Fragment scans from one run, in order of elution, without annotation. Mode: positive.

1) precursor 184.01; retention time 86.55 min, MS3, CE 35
59.9679 | 5.81
86.0476 | 100.00
124.8947 | 34.62
166.1090 | 6.12

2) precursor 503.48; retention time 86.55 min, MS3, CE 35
165.7494 | 3.81
181.0580 | 2.25
263.4029 | 4.37
308.3449 | 4.49
321.4286 | 3.16
441.3360 | 2.72
443.1255 | 3.10
444.3069 | 100.00
445.2129 | 35.89
458.2281 | 3.46
476.4559 | 4.73

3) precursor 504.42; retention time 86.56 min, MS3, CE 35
151.0306 | 7.92
155.0052 | 7.42
165.2599 | 7.06
206.9237 | 2.77
217.1619 | 3.52
245.2852 | 52.34
263.2243 | 100.00
296.2047 | 2.54
307.3177 | 6.20
321.2267 | 3.06
333.1443 | 3.15
337.2750 | 5.83
350.2581 | 4.36
417.1914 | 49.46
444.0510 | 4.01
445.2011 | 42.43
458.4602 | 3.67
476.0774 | 9.80
486.2816 | 4.63

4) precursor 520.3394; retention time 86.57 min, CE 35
184.0083 | 79.20
502.4587 | 100.00

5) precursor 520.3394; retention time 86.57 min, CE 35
184.0003 | 68.31
185.1209 | 4.32
502.4727 | 100.00
503.4707 | 27.81

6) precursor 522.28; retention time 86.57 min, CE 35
184.0113 | 29.25
185.0711 | 12.85
186.1146 | 3.57
263.2490 | 4.07
337.3150 | 13.72
417.2033 | 4.29
502.7244 | 2.36
503.6534 | 46.07
504.3488 | 100.00

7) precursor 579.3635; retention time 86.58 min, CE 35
268.2750 | 2.50
370.1690 | 9.49
380.3416 | 2.46
398.2877 | 100.00
561.2842 | 2.00

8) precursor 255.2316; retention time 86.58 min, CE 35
142.9449 | 3.02
156.9877 | 6.03
171.0886 | 8.54
185.0112 | 6.40
199.0956 | 5.99
219.2408 | 22.55
237.1288 | 100.00

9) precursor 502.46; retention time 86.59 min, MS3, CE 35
181.0458 | 2.42
443.3493 | 100.00

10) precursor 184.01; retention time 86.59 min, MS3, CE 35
60.0540 | 6.95
70.8892 | 2.53
85.8786 | 100.00
124.9942 | 42.38
166.0101 | 13.12

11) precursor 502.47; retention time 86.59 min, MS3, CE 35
162.9842 | 2.48
307.3721 | 2.52
443.3047 | 100.00
444.4012 | 11.79

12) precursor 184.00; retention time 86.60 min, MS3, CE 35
59.9820 | 7.77
86.0006 | 100.00
124.9416 | 40.50
165.9750 | 10.53

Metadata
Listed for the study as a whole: food metagenome, blank sample
Instrument: LTQ-FT (Thermo Fisher Scientific)
Sample: organism: food metagenome; food: Natto
Data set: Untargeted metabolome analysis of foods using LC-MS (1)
